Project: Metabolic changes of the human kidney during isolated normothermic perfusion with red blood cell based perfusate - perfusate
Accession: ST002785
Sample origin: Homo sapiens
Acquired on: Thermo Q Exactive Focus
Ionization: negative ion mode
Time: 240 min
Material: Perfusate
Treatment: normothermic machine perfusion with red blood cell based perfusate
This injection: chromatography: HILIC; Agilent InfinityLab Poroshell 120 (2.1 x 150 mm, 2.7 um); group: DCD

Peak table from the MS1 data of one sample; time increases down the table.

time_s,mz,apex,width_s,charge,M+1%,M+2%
664,445.968,3.6e4,9,-,-,-
664,96.986,3.4e4,7,-,-,-
664,202.072,5.1e4,11,-,-,-
665,288.083,4.3e4,43,-,-,-
665,446.966,3.1e4,6,-,-,-
665,384.045,1.6e5,12,-,-,-
665,465.995,4.4e4,17,-,-,-
665,115.040,1.8e5,33,-,-,-
665,677.039,1.3e5,6,1,62,39
665,393.662,6.9e4,7,2,51,-
665,167.023,2.8e4,28,-,-,-
666,487.128,9.7e4,7,-,-,-
666,115.004,7.3e4,14,-,-,-
666,290.947,6.0e4,4,-,-,-
666,123.022,2.0e5,32,-,-,-
666,98.956,8.6e4,10,-,-,-
666,338.016,6.8e4,6,2,40,-
666,135.030,5.6e4,11,-,-,-
666,122.033,4.2e4,2,-,-,-
666,503.035,3.6e4,7,2,85,-
666,142.051,2.9e4,102,-,-,-
666,387.081,4.6e4,7,-,-,-
666,339.015,3.2e4,6,-,-,-
666,475.099,3.0e4,6,-,-,-
667,159.066,1.1e5,12,-,-,-
667,316.053,5.0e4,7,-,-,-
667,247.093,1.8e5,15,-,-,-
667,201.025,1.1e5,7,-,-,-
667,291.215,8.5e4,6,-,-,-
667,467.993,4.6e4,17,-,-,-
667,411.019,3.6e4,6,-,-,-
667,217.071,3.1e4,12,-,-,-
668,216.070,1.0e5,10,-,-,-
668,476.083,6.6e4,6,-,-,-
668,600.138,4.7e4,7,1,36,-
668,290.955,4.3e4,2,-,-,-
668,122.033,4.2e4,2,-,-,-
668,301.034,2.8e4,8,-,-,-
668,157.021,1.7e5,6,2,14,-
668,358.144,5.2e4,9,-,-,-
668,335.034,4.2e4,7,-,-,-
668,643.089,8.3e4,7,1,43,-
668,329.189,8.0e4,4,-,-,-
668,169.976,5.6e4,12,-,-,-
668,164.067,5.3e4,4,-,-,-
668,646.256,5.2e4,10,-,-,-
668,351.048,2.9e4,11,-,-,-
668,134.054,2.8e4,24,-,-,-
669,88.040,2.5e5,2,-,-,-
669,161.045,2.4e5,14,-,-,-
669,294.092,8.4e4,12,-,-,-
669,98.967,5.9e4,8,-,-,-
669,92.975,5.0e4,15,-,-,-
669,160.935,3.9e4,12,-,-,-
669,328.875,7.0e4,7,-,-,-
669,159.939,4.6e4,12,-,-,-
669,203.104,4.5e4,15,-,-,-
669,187.072,4.3e4,32,-,-,-
669,229.083,2.9e4,14,-,-,-
669,285.041,2.8e4,2,-,-,-
669,119.001,5.0e4,4,-,-,-
669,486.060,3.9e4,7,-,-,-
669,96.977,3.3e4,36,-,-,-
669,118.023,2.7e4,13,-,-,-
670,321.040,9.3e4,8,-,-,-
670,122.033,4.3e4,4,-,-,-
670,411.033,4.2e4,11,-,-,-
670,117.056,4.1e4,36,-,-,-
670,119.070,4.1e4,3,-,-,-
670,434.072,3.7e4,7,-,-,-
670,273.073,1.2e5,14,-,-,-
670,638.096,5.0e4,13,-,-,-
670,687.139,3.3e4,12,-,-,-
670,424.076,2.9e4,13,-,-,-
671,349.098,7.9e4,42,-,-,-
671,77.298,5.2e4,11,-,-,-
671,140.986,4.8e4,5,-,-,-
671,428.001,3.3e4,8,-,-,-
671,129.056,2.2e5,238,-,-,-
671,130.948,1.4e5,20,-,-,-
671,334.027,1.1e5,11,-,-,-
671,332.038,7.6e4,12,-,-,-
671,369.060,6.4e4,11,-,-,-
671,321.542,3.6e4,5,-,-,-
671,583.173,3.3e4,11,-,-,-
671,163.957,3.3e4,3,-,-,-
671,125.900,3.2e4,3,-,-,-
671,119.069,5.2e4,17,-,-,-
672,165.009,1.6e5,11,2,27,-
672,377.025,6.1e4,8,-,-,-
672,122.022,2.9e4,15,-,-,-
672,159.114,5.7e4,16,-,-,-
672,637.591,5.4e4,9,-,-,-
672,393.043,5.0e4,10,-,-,-
672,119.001,4.9e4,4,-,-,-
672,165.515,4.8e4,6,-,-,-
672,824.082,3.9e4,3,-,-,-
672,144.030,3.7e4,27,-,-,-
672,331.528,3.1e4,9,-,-,-
672,96.986,2.9e4,2,-,-,-
